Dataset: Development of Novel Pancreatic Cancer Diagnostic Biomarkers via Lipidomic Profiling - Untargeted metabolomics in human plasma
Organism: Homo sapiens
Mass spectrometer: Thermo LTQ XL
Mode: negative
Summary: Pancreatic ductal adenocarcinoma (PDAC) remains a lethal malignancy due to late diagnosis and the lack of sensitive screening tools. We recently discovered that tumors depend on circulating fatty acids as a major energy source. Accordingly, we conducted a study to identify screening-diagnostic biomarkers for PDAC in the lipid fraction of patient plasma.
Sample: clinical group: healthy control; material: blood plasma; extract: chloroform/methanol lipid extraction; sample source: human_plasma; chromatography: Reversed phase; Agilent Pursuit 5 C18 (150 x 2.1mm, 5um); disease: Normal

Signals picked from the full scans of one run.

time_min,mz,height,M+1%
0.08,91.0,8.7e5,-
0.13,205.0,4.8e4,-
0.40,91.0,7.2e5,-
0.59,91.0,6.6e5,-
0.90,91.0,1.2e6,-
0.93,232.9,3.7e4,-
1.03,160.9,4.9e5,-
1.03,162.8,4.9e5,-
1.03,197.8,3.4e5,-
1.03,154.9,2.6e5,-
1.03,156.9,1.7e5,-
1.03,164.9,1.6e5,-
1.06,152.9,1.1e6,-
1.06,154.9,3.6e5,-
1.07,215.0,4.4e6,-
1.07,94.9,1.7e6,-
1.07,92.9,1.5e6,-
1.07,217.0,1.4e6,-
1.07,150.9,1.1e6,-
1.07,268.8,8.3e5,-
1.07,210.8,6.5e5,-
1.07,208.8,5.1e5,-
1.07,270.8,5.0e5,-
1.07,266.8,4.6e5,-
1.07,108.9,4.0e5,-
1.07,284.8,3.7e5,-
1.07,187.0,3.4e5,-
1.07,96.9,3.2e5,-
1.07,212.8,3.0e5,-
1.14,218.9,2.7e5,-
1.15,118.9,2.8e5,-
1.15,220.9,2.6e5,-
1.15,162.9,2.4e5,-
1.18,103.0,2.0e6,-
1.18,105.0,7.1e5,-
1.18,228.9,3.4e5,-
1.22,113.0,3.2e6,-
1.22,179.1,1.9e6,-
1.22,225.1,1.8e6,-
1.22,181.0,6.3e5,-
1.22,238.9,5.5e5,-
1.22,170.9,5.0e5,-
1.22,209.1,4.5e5,-
1.22,249.0,4.3e5,-
1.22,129.0,4.3e5,-
1.22,306.9,2.4e5,-
1.25,157.0,3.8e5,-
1.28,420.2,2.3e5,-
1.30,147.0,2.8e5,-
1.31,89.0,3.7e5,-
1.31,167.0,1.9e5,-
1.31,187.0,1.3e5,-
1.33,150.9,3.0e5,-
1.33,210.8,1.7e5,-
1.35,152.9,3.1e5,-
1.35,168.9,1.2e5,-
1.37,367.2,2.7e5,-
1.38,108.9,1.8e5,-
1.47,160.8,1.0e6,-
1.48,162.8,9.3e5,-
1.48,195.8,5.8e5,-
1.54,91.0,1.4e6,-
1.54,197.8,7.7e5,-
1.54,199.8,3.5e5,-
1.54,164.8,3.4e5,-
1.54,344.0,3.2e5,-
1.54,154.9,1.6e5,-
1.75,410.2,3.3e6,23
1.75,412.2,1.0e6,21
1.75,420.2,3.4e6,25
1.75,374.2,4.5e5,-
1.80,239.1,2.5e5,-
1.98,271.8,1.3e5,-
2.08,293.2,8.1e5,16
2.08,329.2,2.7e5,-
2.09,191.1,3.8e5,-
2.14,91.0,7.4e5,-
2.14,103.0,5.2e5,-
2.14,257.8,2.6e5,-
2.14,219.8,2.4e5,-
2.14,164.9,2.1e5,-
2.14,221.8,1.4e5,-
2.14,154.9,1.2e5,-
2.25,255.8,2.5e5,-
2.25,259.8,7.9e4,-
2.44,213.1,7.7e4,-
2.51,267.1,2.5e5,-
2.51,232.9,7.7e4,-
2.51,141.0,7.4e4,-
2.53,105.0,1.7e5,-
2.53,89.0,8.5e4,-
2.53,119.9,5.9e4,-
2.63,91.0,1.2e6,-
2.63,113.0,1.2e6,-
2.63,213.0,3.1e5,-
2.63,175.0,3.1e5,-
2.63,181.0,2.5e5,-
2.63,170.9,1.8e5,-
2.63,169.0,1.2e5,-
2.63,242.9,1.2e5,-
2.63,238.9,1.2e5,-
2.63,141.0,1.1e5,-
2.63,160.9,9.5e4,-
2.63,228.9,8.3e4,-
2.64,265.1,2.7e5,-
2.67,119.9,5.5e4,-
2.74,233.2,2.4e5,-
2.75,159.0,6.5e4,-
2.75,141.0,5.0e4,-
2.83,215.2,9.7e4,-
2.84,89.0,4.8e4,-
2.87,239.2,1.0e5,-
2.96,311.2,1.5e5,-
2.96,249.0,1.3e5,-
2.96,321.2,5.9e4,-
3.12,391.3,6.0e6,26
3.12,427.3,1.5e6,24
3.12,429.3,4.6e5,23
3.12,459.3,3.4e5,26
3.12,449.3,2.4e5,-
3.13,454.3,1.6e5,-
3.16,91.0,4.2e5,-
3.21,105.0,9.6e4,-
3.23,241.2,2.2e5,-
3.23,325.2,2.1e5,-
3.23,295.2,1.2e5,-
3.24,293.2,3.4e5,-
3.28,250.1,6.4e5,16
3.28,249.0,1.4e5,-
3.28,242.9,8.4e4,-
3.28,238.9,8.1e4,-
3.32,343.2,1.0e5,-
3.35,229.2,6.5e4,-
3.36,323.2,3.8e5,-
3.36,313.1,2.3e5,-
3.36,277.2,1.2e5,-
3.36,315.1,8.7e4,-
3.38,267.2,6.4e4,-
3.43,297.2,8.5e4,-
3.44,339.2,2.0e5,-
3.44,164.9,4.1e4,-
3.52,243.2,1.4e5,-
3.57,512.3,2.5e5,27
3.57,257.2,1.1e5,-
3.58,586.3,1.1e5,-
3.61,562.3,1.0e5,-
3.61,243.2,6.5e4,-
3.62,319.2,1.3e5,-
3.62,238.9,5.4e4,-
3.62,201.1,4.9e4,-
3.68,321.2,1.3e5,-
3.70,378.2,1.9e5,-
3.71,473.3,7.5e5,29
3.71,538.3,5.1e5,28
3.71,269.2,1.0e5,-
3.71,243.2,7.6e4,-
3.76,341.2,7.1e4,-
3.79,249.1,2.0e5,-
3.79,187.1,6.9e4,-
3.82,612.3,1.6e5,-
3.84,524.3,2.6e5,27
3.84,588.3,2.1e5,-
3.85,500.3,1.8e5,-
3.87,564.3,1.9e6,30
3.87,295.2,1.1e5,-
3.87,554.3,1.0e5,-
3.89,476.3,4.9e5,23
3.89,632.3,5.0e4,-
3.95,159.1,4.5e4,-
3.96,145.1,4.6e4,-
3.97,379.2,3.1e5,-
3.97,369.2,1.0e5,-
3.97,333.2,7.9e4,-
3.97,608.3,7.2e4,-
3.97,229.2,5.0e4,-
3.98,285.2,1.6e5,-
3.98,173.1,1.4e5,-
3.98,452.3,8.0e4,-
3.98,243.2,5.1e4,-
4.00,181.0,8.2e4,-
4.02,271.2,1.3e5,-
4.02,590.3,8.2e4,-
4.05,530.3,1.4e5,-
4.09,540.3,3.4e6,27
4.10,452.3,2.6e5,24
4.10,480.3,4.9e4,-
4.10,532.3,3.8e4,-
4.14,339.2,1.3e5,-
4.16,297.2,2.6e5,-
4.17,566.3,1.0e6,29
4.18,478.3,1.3e5,-
4.19,556.3,6.7e4,-
4.21,301.2,3.5e5,20
4.21,313.2,1.9e5,-
4.21,269.2,9.5e4,-
4.22,271.2,1.0e6,17
4.25,113.0,7.9e5,-
4.25,277.2,1.6e5,-
4.25,103.0,1.1e5,-
4.25,344.0,6.2e4,-
4.25,257.2,5.4e4,-
4.25,325.3,5.4e4,-
4.28,436.3,1.6e5,-
4.28,524.3,8.8e4,-
4.33,465.3,1.3e5,-
4.33,554.3,1.1e5,-
4.33,360.3,1.0e5,-
4.35,249.0,1.2e5,-
4.39,526.3,7.1e4,-
4.41,327.2,2.3e6,22
4.41,363.2,7.1e5,24
4.41,365.2,2.4e5,-
4.41,395.2,1.6e5,-
4.41,283.2,1.1e5,-
4.41,735.6,8.3e4,-
4.44,659.5,1.7e5,38
4.44,479.4,1.3e5,-
4.45,173.1,6.7e4,-
4.47,303.2,4.1e5,21
4.49,376.3,1.3e5,-
4.50,349.3,2.0e6,19
4.50,181.0,1.6e5,-
4.51,359.3,7.7e5,19
4.51,391.3,1.5e5,-
4.52,493.4,9.4e4,-
4.52,279.2,1.1e6,20
4.52,299.3,3.3e5,-
4.52,313.3,2.4e5,-
4.52,445.3,2.0e5,-
4.53,341.3,3.1e5,-
4.53,325.2,1.2e5,-
4.54,363.2,1.7e5,-
4.55,480.3,3.6e5,-
4.55,467.4,1.4e5,-
4.56,568.4,1.3e6,30
4.56,329.2,3.1e5,-
4.61,213.0,7.9e4,-
4.62,465.3,5.5e5,28
4.62,169.0,5.3e4,-
4.63,187.1,6.4e4,-
4.63,229.2,5.2e4,-
4.64,173.1,1.1e5,-
4.64,201.1,5.8e4,-
4.64,257.2,4.4e4,-
4.67,329.2,8.7e4,-
4.67,243.2,4.5e4,-
4.67,215.2,4.1e4,-
4.69,507.4,5.9e4,-
4.70,299.3,2.7e5,20
4.70,479.3,5.4e4,-
4.74,363.3,2.2e5,-
4.74,464.3,1.1e5,-
4.76,327.3,3.8e5,20
4.76,355.3,2.8e5,-
4.77,255.2,4.7e5,-
4.77,341.3,2.8e5,-
4.77,441.4,2.7e5,-
4.77,181.0,2.2e5,-
4.77,249.0,1.6e5,-
4.77,313.3,1.5e5,-
4.77,353.3,1.0e5,-
4.77,367.3,9.8e4,-
4.77,381.3,8.9e4,-
4.77,339.3,8.2e4,-
4.79,325.3,2.7e5,-
4.82,113.0,9.7e5,-
4.83,473.3,5.6e5,32
4.83,355.3,2.5e5,-
4.83,369.3,2.1e5,-
4.83,409.4,1.3e5,-
4.83,447.3,9.7e4,-
4.83,449.4,8.8e4,-
4.84,327.3,2.7e5,-
4.84,331.3,1.2e5,-
4.85,281.2,1.6e6,18
4.86,317.2,1.7e5,-
4.86,139.0,7.7e4,-
4.87,297.2,2.5e5,-
4.87,425.4,2.0e5,-
4.88,397.4,2.9e5,-
4.90,393.3,1.3e5,-
4.90,334.3,1.2e5,-
4.93,243.2,6.0e4,-
4.94,229.2,6.5e4,-
4.94,201.1,6.3e4,-
4.95,187.1,8.0e4,-
4.95,215.2,5.3e4,-
4.98,377.3,1.9e6,23
4.98,379.3,6.2e5,21
4.98,404.3,2.6e5,-
4.98,388.3,1.4e5,-
5.01,387.3,6.5e5,-
5.02,346.2,5.9e5,18
5.02,564.3,5.0e5,35
5.12,411.4,1.5e5,-
5.12,447.4,5.2e4,-
5.12,139.0,4.2e4,-
5.15,833.5,4.1e4,-
5.18,658.5,4.6e4,-
5.19,187.1,8.2e4,-
5.19,201.1,6.9e4,-
5.19,243.2,5.0e4,-
5.21,173.1,1.4e5,-
5.22,145.1,6.7e4,-
5.22,229.2,6.6e4,-
5.22,257.2,6.2e4,-
5.22,818.6,5.9e4,-
5.22,159.1,5.8e4,-
5.22,250.1,5.5e4,-
5.22,215.2,4.9e4,-
5.25,491.3,7.8e4,-
5.27,271.2,5.0e4,-
5.30,411.4,1.3e5,-
5.32,283.3,4.8e5,19
5.32,370.3,1.3e5,-
5.32,329.3,1.2e5,-
5.32,425.4,7.8e4,-
5.32,393.2,6.7e4,-
5.32,409.4,5.8e4,-
5.34,367.2,2.0e5,-
5.34,355.3,1.6e5,-
5.34,381.3,6.5e4,-
5.35,383.4,1.7e5,-
5.35,397.4,1.5e5,-
5.35,372.3,1.5e5,-
5.35,327.3,7.5e4,-
5.37,353.3,8.1e5,24
5.37,117.0,9.5e4,-
5.37,321.3,8.3e4,-
5.37,313.3,6.5e4,-
5.38,243.2,7.2e4,-
5.38,271.2,6.8e4,-
5.39,229.2,8.2e4,-
5.39,187.1,7.8e4,-
5.39,257.2,7.5e4,-
5.39,293.2,7.3e4,-
5.39,285.2,7.2e4,-
5.40,173.1,1.2e5,-
5.40,201.1,7.7e4,-
5.40,299.3,7.4e4,-
5.47,139.0,7.8e4,-
5.47,433.3,6.1e4,-
5.47,115.1,4.5e4,-
5.48,885.5,1.5e5,63
5.48,344.0,1.2e5,-
5.48,405.3,9.5e4,-
5.48,447.4,5.8e4,-
5.48,419.3,5.6e4,-
5.48,391.3,5.0e4,-
5.48,131.0,4.9e4,-
5.51,165.0,6.8e4,-
5.51,615.5,4.5e4,-
5.53,145.7,3.6e4,-
5.56,861.5,1.1e5,51
5.60,169.0,7.6e4,-
5.61,91.0,5.9e4,-
5.72,271.2,3.7e4,-
5.77,299.3,3.8e4,-
5.77,285.2,3.6e4,-
5.77,355.3,3.5e4,-
5.77,313.3,3.1e4,-
5.77,425.4,3.0e4,-
5.78,187.1,6.8e4,-
5.78,159.1,4.4e4,-
5.79,327.3,2.7e4,-
5.81,145.1,4.5e4,-
5.81,381.3,3.8e4,-
5.82,243.2,4.3e4,-
5.85,173.1,1.1e5,-
5.85,229.2,5.4e4,-
5.85,293.2,4.2e4,-
5.86,243.2,4.3e4,-
5.91,113.0,4.5e5,-
5.91,103.0,4.4e4,-
5.96,729.6,5.1e4,-
5.97,181.0,7.9e4,-
5.97,249.0,5.7e4,-
5.97,699.6,4.1e4,-
6.05,719.5,2.5e5,40
6.05,91.0,4.0e4,-
6.10,653.6,9.4e4,37
6.10,643.6,3.8e4,-
6.13,155.0,2.5e4,-
6.17,745.5,1.9e5,43
6.18,239.1,1.7e4,-
6.19,163.0,1.5e4,-
6.23,187.1,3.8e4,-
6.23,554.5,2.7e4,-
6.26,157.0,2.4e4,-
6.26,285.2,1.8e4,-
6.28,187.1,4.8e4,-
6.28,249.0,3.5e4,-
6.34,580.5,2.4e4,-
6.36,187.1,4.7e4,-
6.36,103.0,2.6e4,-
6.37,115.1,1.8e4,-
6.40,733.5,7.1e4,41
6.41,774.5,3.4e4,-
6.50,800.5,5.0e4,47
6.50,187.1,4.0e4,-
